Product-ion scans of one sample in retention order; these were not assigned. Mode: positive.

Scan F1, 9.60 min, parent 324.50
162.056 15
182.085 16
185.104 16
197.928 16
201.114 33
217.041 86
218.046 13
227.120 46
228.106 23
231.059 24
241.098 24
242.092 14
245.127 23
255.114 95
256.099 55
258.069 18
269.087 13
273.125 85
274.112 25
283.111 16
286.064 51
287.071 96
288.075 22
288.149 13
289.157 16
300.134 19
301.133 78
302.101 81
303.109 31
307.101 12
309.117 22
314.131 50
315.136 100
316.126 42
317.111 17
321.141 20

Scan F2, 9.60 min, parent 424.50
89.060 36
112.895 37
133.086 49
149.023 34
177.115 25
201.048 24
207.032 30
221.080 40
227.042 27
231.001 21
295.036 22
295.098 26
297.106 25
299.144 34
305.178 22
311.155 21
328.108 50
341.031 25
346.115 100
350.092 24
384.078 42
385.153 35
403.164 27
404.176 29
405.156 37
406.064 39
407.224 29
409.183 68
410.237 25
411.158 26
412.285 34
415.259 23
416.271 30
417.191 34
418.156 27
421.189 21

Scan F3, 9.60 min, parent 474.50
89.059 53
133.085 100
151.079 19
175.111 22
177.112 53
195.124 26
221.086 25
239.150 25
247.133 16
265.146 26
281.055 16
283.178 20
295.104 19
327.200 23
341.021 61
345.148 16
369.121 23
371.226 27
415.255 32
429.089 48
430.082 20
437.254 20
445.118 74
446.117 36
447.118 21
451.213 17
452.268 34
453.208 19
459.278 39
460.185 22
461.163 23
462.150 20
463.152 19
463.263 23
465.157 29
472.282 62

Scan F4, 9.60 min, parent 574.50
89.060 17
133.086 42
177.113 18
235.122 15
255.118 21
275.185 18
277.041 15
285.130 23
301.120 49
324.059 19
327.206 16
331.229 18
396.045 44
411.159 29
539.308 14
545.321 29
551.252 37
553.253 20
553.312 59
553.844 28
554.316 21
555.063 44
555.273 16
557.247 18
559.305 20
561.234 17
562.352 20
563.241 16
564.332 37
565.275 23
567.274 47
568.295 18
569.300 100
570.303 20
571.288 28

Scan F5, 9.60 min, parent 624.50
120.080 30
133.085 23
166.086 49
177.108 13
221.084 13
301.121 27
313.154 13
355.070 52
356.071 16
357.065 13
497.199 11
589.342 16
601.265 81
602.271 49
603.278 14
604.334 14
606.378 19
608.382 16
610.188 71
611.191 50
611.354 17
612.182 29
612.290 15
613.191 20
613.317 100
614.321 46
615.323 23
619.389 22
619.754 52
619.874 15
620.256 41
620.370 16
620.757 18

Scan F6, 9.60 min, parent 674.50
89.059 26
120.081 23
133.086 63
177.110 55
239.147 19
283.180 17
327.203 16
371.224 17
429.092 29
641.880 29
642.386 35
650.406 27
650.895 27
651.401 16
652.403 27
653.327 20
655.302 16
655.402 16
655.888 24
657.248 15
657.345 72
658.363 28
660.860 19
661.363 19
663.907 31
664.401 35
667.268 16
669.316 29
671.324 42
672.408 100
672.917 55

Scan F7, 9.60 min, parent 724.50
177.088 37
324.157 12
655.271 14
696.375 17
698.791 29
699.283 90
699.788 51
700.281 33
700.784 14
701.270 13
701.390 16
704.892 40
705.387 27
705.892 15
706.397 16
707.294 12
707.380 16
707.924 65
708.427 38
708.927 12
709.772 13
710.284 39
710.775 16
713.338 20
715.258 12
715.350 47
715.858 24
716.438 100
716.942 62
717.441 60
717.950 12
718.263 29
718.390 29
718.767 27
718.909 15
719.255 14

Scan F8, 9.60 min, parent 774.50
749.469 36
751.260 62
752.279 76
752.457 51
754.710 35
757.371 80
758.228 74
759.233 79
759.364 100
759.872 73
760.214 66
760.378 41
760.451 60
760.968 73
761.386 83
761.460 38
762.397 71
762.915 50
764.465 38
765.439 53
765.743 36
765.974 40
766.261 64
768.234 48
768.297 38
768.475 35
768.708 45
769.317 52
770.240 74
770.469 55
770.924 63
771.455 64
771.697 40
772.280 37
772.402 38
772.719 58

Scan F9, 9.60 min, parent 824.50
759.904 59
801.392 65
803.410 81
804.250 45
805.224 44
805.408 87
806.530 58
808.151 60
808.842 100
809.344 67
811.487 76
812.440 51
812.894 44
813.358 48
814.297 59
815.442 44
815.682 44
816.289 51
816.346 51
816.431 44
816.701 60
818.280 49
819.108 42
819.282 54
820.393 42
820.502 92
821.509 48
822.262 73
822.439 57

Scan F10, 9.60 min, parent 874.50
848.774 40
850.775 47
852.267 71
853.286 64
853.532 64
853.781 40
854.326 54
855.512 81
856.526 61
858.314 61
858.770 59
860.320 100
861.331 49
862.336 93
862.935 44
867.299 47
867.381 54
868.124 49
868.524 72
869.325 97
869.532 70
870.131 39
870.309 54
870.544 47
871.761 55
872.337 73
872.545 97

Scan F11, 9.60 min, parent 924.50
890.279 44
900.785 51
901.538 53
901.931 50
902.200 51
903.035 58
903.539 50
903.832 70
904.182 44
904.495 53
904.561 65
904.806 67
905.323 45
905.480 56
907.313 60
907.798 60
908.557 88
908.819 88
909.067 83
909.331 96
909.547 86
911.552 51
912.074 58
912.552 91
913.548 48
914.549 50
915.353 71
915.563 45
916.575 78
917.523 100
918.811 52
921.408 49
921.519 55

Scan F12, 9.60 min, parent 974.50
946.571 58
950.576 46
951.581 46
952.273 50
952.551 64
956.068 43
956.569 55
956.982 43
957.572 89
958.552 52
958.841 41
959.578 53
959.958 41
960.298 52
960.589 100
960.851 43
961.553 81
961.849 56
962.073 63
962.323 45
964.342 50
964.593 84
964.846 66
965.091 57
965.286 48
965.352 41
965.532 41
967.559 68
968.374 43
969.242 57
969.398 48
969.842 50
970.838 54
971.395 49
972.575 46

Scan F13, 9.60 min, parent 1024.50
992.607 31
993.120 25
994.887 32
1000.580 48
1001.403 51
1001.587 55
1001.852 29
1003.598 26
1004.108 32
1004.624 56
1005.549 28
1005.602 42
1005.994 36
1006.502 70
1006.614 30
1007.014 77
1007.534 36
1008.011 33
1008.866 27
1009.141 55
1009.355 31
1009.559 27
1010.590 47
1011.000 37
1011.618 30
1012.119 25
1012.385 40
1012.875 28
1014.423 26
1015.548 46
1018.609 26
1019.621 26
1020.100 29
1020.561 29
1021.521 100
1022.546 33

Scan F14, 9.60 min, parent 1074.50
888.345 31
889.345 16
909.339 14
1046.137 17
1046.437 15
1047.402 12
1048.625 9
1049.600 9
1052.596 16
1053.277 10
1053.401 100
1053.633 12
1054.417 59
1055.416 32
1055.594 12
1056.134 11
1056.402 10
1056.601 12
1057.413 16
1058.445 11
1059.086 11
1059.521 17
1059.871 10
1062.396 21
1063.365 12
1063.654 10
1064.547 11
1065.548 34
1066.526 15
1067.563 14
1069.496 11
1069.671 17
1071.595 11

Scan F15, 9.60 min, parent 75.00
50.014 3
52.031 6
53.001 13
53.037 9
55.052 2
55.934 2
56.046 2
58.059 3
59.051 100
60.044 6
60.059 3
60.081 8
61.038 35
68.995 4
69.042 32
72.046 3
72.080 5
73.064 3

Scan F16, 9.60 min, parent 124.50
55.053 4
57.037 3
58.065 86
59.048 17
59.071 23
65.038 10
70.064 11
72.079 8
73.064 8
74.062 3
77.039 7
79.052 6
80.046 4
84.044 6
86.070 3
91.055 8
93.058 5
96.050 6
100.076 3
104.065 3
107.051 4
108.076 3
109.010 6
109.094 6
114.064 6
114.090 5
115.054 3
116.063 3
117.072 5
118.084 100
119.088 8
120.056 4
120.082 4
121.036 5
121.084 6
122.092 5

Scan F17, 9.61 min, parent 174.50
70.066 20
73.066 25
77.039 23
79.056 29
84.958 17
91.054 17
103.041 19
105.070 25
107.050 21
115.056 21
117.058 25
120.081 17
121.031 17
125.060 16
130.070 33
132.081 21
133.068 19
133.095 27
135.044 58
135.103 25
136.079 18
149.024 69
150.030 16
153.074 18
156.081 35
157.089 16
158.102 18
159.079 17
160.083 27
161.093 24
162.114 100
163.039 23
163.122 21
170.094 17
171.105 20
171.151 16

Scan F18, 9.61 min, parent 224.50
69.070 24
73.064 99
77.039 22
91.054 37
93.069 39
117.067 24
121.064 22
128.062 21
129.071 37
131.107 36
134.100 19
141.004 20
143.084 19
148.073 23
149.023 89
158.031 28
159.065 44
160.074 24
161.097 24
165.058 41
171.100 37
173.085 28
177.057 33
179.067 18
188.070 71
197.124 24
203.113 20
203.146 25
205.158 100
206.167 21
207.163 68
208.164 20
211.098 21
217.110 64
219.173 29
220.183 51

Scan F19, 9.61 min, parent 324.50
112.894 13
133.088 13
162.052 14
182.082 13
201.109 23
205.096 16
211.091 14
213.101 18
216.032 12
217.039 71
218.041 13
227.115 24
228.104 26
231.054 24
241.098 34
255.111 75
256.100 50
257.100 16
258.063 23
273.122 57
274.115 27
283.107 18
286.065 26
287.070 86
288.072 13
301.120 61
302.102 69
303.117 27
305.117 20
306.134 17
309.117 20
314.128 48
315.133 100
316.123 30
317.120 23
321.131 16

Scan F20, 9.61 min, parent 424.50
89.059 66
112.894 43
133.085 67
149.023 80
167.031 41
173.084 50
177.110 59
207.031 70
227.049 64
265.146 43
295.104 100
296.092 71
299.138 62
328.111 95
346.120 94
347.124 38
384.077 96
396.044 41
401.135 45
405.181 72
405.250 75
406.067 72
409.177 83
409.261 67
411.159 44
411.332 72
412.209 49
413.165 46
413.267 69
414.262 45
415.255 78
416.164 48
417.220 53
418.207 92
421.163 50
421.242 48

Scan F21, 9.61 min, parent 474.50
89.059 71
133.086 100
147.067 18
151.081 25
175.113 23
177.112 57
207.033 17
221.084 26
239.151 20
265.154 24
281.050 22
295.109 18
341.019 74
342.019 28
343.016 19
369.130 28
371.233 26
415.254 19
429.091 43
430.096 23
431.091 29
445.127 69
446.120 24
447.118 21
451.175 22
453.212 29
458.202 27
459.285 38
461.192 27
462.160 22
463.278 24
465.167 26
465.283 20
466.950 19
471.291 20
472.290 27

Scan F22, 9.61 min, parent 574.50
133.086 29
177.111 17
255.114 23
301.117 41
331.225 12
390.011 13
396.045 41
411.155 16
545.317 14
551.260 35
553.242 18
553.315 45
554.302 25
555.050 24
556.063 14
559.143 14
559.340 14
560.328 20
561.323 12
562.345 21
563.244 33
563.369 12
564.361 23
565.261 24
565.364 12
566.226 12
567.238 15
567.284 46
568.272 19
569.288 100
570.298 35
571.264 13
572.288 17

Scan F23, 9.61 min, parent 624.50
120.080 46
133.083 19
166.085 56
177.108 11
221.083 11
255.110 12
301.116 31
313.151 14
355.068 25
356.069 11
411.158 11
497.201 14
589.341 11
601.267 89
602.273 48
603.258 18
606.366 18
607.382 10
609.321 12
610.186 30
611.193 42
611.328 29
612.182 24
612.330 10
613.208 15
613.320 100
614.321 31
615.331 18
619.387 40
619.752 44
620.251 30
620.384 20
620.747 21
621.247 20

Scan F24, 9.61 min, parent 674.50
89.059 18
120.079 12
133.084 39
177.087 38
483.124 20
641.886 13
642.378 23
650.387 15
650.898 20
652.391 26
655.267 20
655.382 18
655.879 12
656.309 14
657.348 100
658.345 22
659.152 12
659.350 17
661.214 12
663.250 23
663.890 27
664.393 24
664.888 15
669.306 15
671.323 34
672.403 65
672.907 32

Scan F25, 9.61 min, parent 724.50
133.085 21
177.088 41
324.157 18
698.803 28
699.283 59
699.413 19
699.787 56
700.283 28
700.776 14
701.299 16
701.393 19
704.890 33
705.388 19
705.895 15
706.394 15
707.374 20
707.927 48
708.426 42
709.430 16
710.269 20
711.290 21
712.274 14
715.354 49
715.858 23
716.350 16
716.442 100
716.939 86
717.369 21
717.439 27
717.944 20
718.252 20
718.387 22
718.758 24
718.909 21
719.393 17
721.268 19

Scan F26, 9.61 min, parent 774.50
751.953 24
752.319 39
752.447 39
753.459 25
755.460 32
756.191 26
756.922 24
757.228 28
757.343 37
758.224 51
759.223 62
759.375 89
759.871 36
760.222 46
760.454 82
760.961 40
761.237 47
761.417 100
762.427 61
763.255 28
763.429 29
766.403 22
767.273 33
767.433 25
767.702 23
768.262 60
769.322 23
770.213 40
770.676 30
770.929 38
771.429 42
771.898 26
772.436 33

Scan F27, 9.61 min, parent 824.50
800.736 50
801.242 55
801.404 69
802.289 60
803.392 68
803.891 62
804.301 57
804.394 46
804.503 48
805.408 100
806.419 62
807.000 46
807.294 50
807.502 45
809.825 60
810.322 59
810.992 57
811.355 77
811.491 50
813.499 46
814.368 71
815.172 45
815.425 59
816.107 47
816.297 75
816.709 50
817.467 68
820.433 59
821.015 55
821.922 56
824.495 98

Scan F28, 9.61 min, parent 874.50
850.405 47
851.315 38
852.301 43
853.298 57
853.534 46
855.283 47
856.118 38
857.332 40
858.299 48
859.340 52
859.487 39
860.113 41
861.269 42
861.499 38
862.254 50
863.258 54
863.522 46
865.339 50
866.081 51
866.336 100
868.502 42
869.314 42
869.527 43
870.028 40
870.280 51
872.531 49
872.984 42

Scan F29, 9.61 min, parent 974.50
942.785 35
948.040 33
950.826 33
952.298 46
952.584 50
953.076 46
954.375 36
955.125 39
956.571 51
957.534 62
958.593 32
958.797 37
959.072 32
959.576 34
959.809 32
960.587 84
960.833 43
961.549 100
961.809 35
963.061 34
963.450 38
963.859 38
964.106 47
964.372 50
964.597 70
965.585 36
966.791 46
967.870 41
968.345 54
969.496 36
969.591 37
970.107 35
971.113 31
971.356 54
971.823 37
972.806 51

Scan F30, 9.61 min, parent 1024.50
989.047 37
992.121 37
992.627 41
996.614 33
997.876 55
1000.584 35
1001.832 52
1004.121 63
1004.630 100
1005.616 74
1005.990 33
1006.478 37
1006.996 60
1007.448 35
1007.541 48
1008.014 50
1009.119 35
1009.527 48
1009.804 46
1010.055 35
1011.459 45
1011.605 48
1013.598 43
1014.503 41
1014.855 39
1015.854 41
1016.387 78
1018.880 41
1019.365 41
1019.648 73
1020.629 54
1020.884 50
1021.027 45
1021.517 77
1022.507 41
1022.582 35

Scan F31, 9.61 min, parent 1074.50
684.242 13
740.288 14
741.286 20
742.258 11
888.339 31
889.339 29
1043.106 14
1047.393 19
1051.369 11
1052.188 11
1053.145 11
1053.413 100
1053.502 19
1053.962 15
1054.406 49
1055.414 33
1056.129 12
1056.422 14
1056.539 19
1057.391 16
1058.305 11
1059.295 11
1059.575 20
1059.870 14
1060.382 21
1063.306 17
1064.818 11
1065.547 22
1066.553 31
1067.446 17
1067.536 14
1067.630 14
1068.675 11
1070.464 11
1070.886 11
1072.194 14

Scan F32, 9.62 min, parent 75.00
53.002 9
53.037 5
55.014 2
55.051 5
56.048 2
57.051 4
58.065 4
59.049 100
60.045 9
60.077 3
61.038 13
65.042 4
69.042 32
72.079 8

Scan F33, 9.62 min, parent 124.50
55.054 7
56.050 5
57.033 5
58.027 5
58.065 100
59.074 42
60.078 4
65.038 12
66.046 6
67.045 3
69.070 5
70.065 14
71.067 4
72.082 24
73.066 11
77.039 9
79.055 11
83.057 5
84.082 5
84.960 5
86.068 4
91.054 5
93.059 7
105.070 4
106.066 4
107.075 7
109.012 4
111.084 4
114.068 8
114.092 5
115.051 4
117.072 4
118.087 97
119.090 10
121.030 9
122.095 5

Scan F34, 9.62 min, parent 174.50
59.049 15
67.054 15
69.067 16
70.064 17
73.063 15
77.037 19
79.053 21
81.070 15
84.956 15
91.053 21
93.065 27
105.069 21
107.046 24
117.061 31
118.085 30
121.027 15
130.077 24
131.086 22
133.065 25
135.043 47
145.105 15
149.023 69
150.027 16
151.036 29
153.070 19
156.042 16
157.093 32
158.092 23
159.088 24
160.074 19
162.113 100
163.040 47
163.120 26
168.078 15
170.095 23
171.100 29

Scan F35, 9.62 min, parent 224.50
73.065 91
91.055 29
93.072 32
111.117 18
121.064 32
129.068 30
131.108 27
132.080 18
133.092 28
134.098 26
141.000 22
145.102 17
148.079 22
149.023 100
155.067 24
159.065 35
160.076 25
161.092 18
165.054 69
171.104 30
173.080 21
175.119 18
177.055 30
188.074 42
194.119 23
197.123 22
199.169 18
204.172 24
205.160 74
206.161 20
207.161 57
214.085 17
217.107 41
219.059 20
220.181 38
222.113 21

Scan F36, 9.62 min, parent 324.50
112.896 15
164.069 18
177.101 13
201.110 23
205.099 21
213.098 21
216.034 20
217.040 97
218.045 21
227.113 59
228.105 20
231.056 31
232.087 13
241.091 33
245.138 13
255.110 100
256.095 54
257.096 19
258.066 30
273.121 65
274.114 35
283.102 16
283.164 13
286.063 24
286.109 16
287.068 95
288.066 21
289.161 16
301.120 59
302.100 58
305.115 17
309.114 33
314.127 27
315.132 80
316.140 29
317.112 20

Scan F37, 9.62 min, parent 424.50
112.894 28
133.085 52
147.068 27
149.026 40
163.072 25
177.115 26
185.115 36
207.031 34
221.085 45
293.145 31
295.101 58
299.137 24
301.131 40
328.110 70
346.116 87
347.128 32
369.092 25
384.081 63
402.109 27
403.198 49
406.059 100
407.147 35
409.188 32
411.328 26
412.150 35
412.308 28
413.249 41
414.270 38
415.240 34
416.226 29
417.204 28
419.147 31
420.168 45
421.179 42
421.216 24
422.233 35

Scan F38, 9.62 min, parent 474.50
89.060 66
133.086 100
147.066 15
151.077 15
177.113 45
195.124 16
207.031 15
221.084 17
239.149 24
265.151 22
281.056 14
283.178 23
327.202 19
341.018 47
342.019 13
369.123 23
371.235 14
415.261 20
429.090 36
430.094 14
445.121 63
446.121 25
447.122 18
453.204 26
458.203 15
458.288 14
459.180 18
459.279 21
462.163 14
463.153 13
463.252 23
465.178 17
465.249 17
466.950 14
467.278 14
472.284 41

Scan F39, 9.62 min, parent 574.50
89.062 29
133.086 37
177.111 23
255.115 22
283.179 23
285.128 21
301.128 41
324.053 20
381.235 19
396.043 72
411.162 23
507.239 19
545.323 30
550.353 22
551.246 41
551.500 25
553.261 61
553.332 52
554.153 20
554.299 41
555.054 31
555.246 28
556.262 19
557.318 26
557.452 21
559.361 31
560.309 20
562.334 21
563.342 21
564.353 35
565.249 28
567.275 45
569.294 100
569.424 29
570.299 26
571.303 36

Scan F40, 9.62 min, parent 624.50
120.080 26
133.085 21
166.085 38
177.109 10
221.085 15
255.110 11
301.117 30
301.153 13
355.069 41
356.069 15
357.065 10
589.348 20
601.263 100
602.267 49
603.267 13
604.343 10
606.368 30
608.385 14
609.842 10
610.183 74
611.177 66
611.345 16
612.188 30
612.344 11
613.190 10
613.317 90
614.322 30
615.332 14
619.383 73
619.749 19
620.253 25
620.383 27
620.747 19

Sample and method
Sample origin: Homo sapiens
Acquired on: TripleTOF 5600+
Sample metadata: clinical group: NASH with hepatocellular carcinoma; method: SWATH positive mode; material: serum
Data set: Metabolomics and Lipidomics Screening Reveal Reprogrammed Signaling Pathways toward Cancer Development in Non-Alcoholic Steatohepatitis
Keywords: NASH, HCC, Cancer, Metabolomics
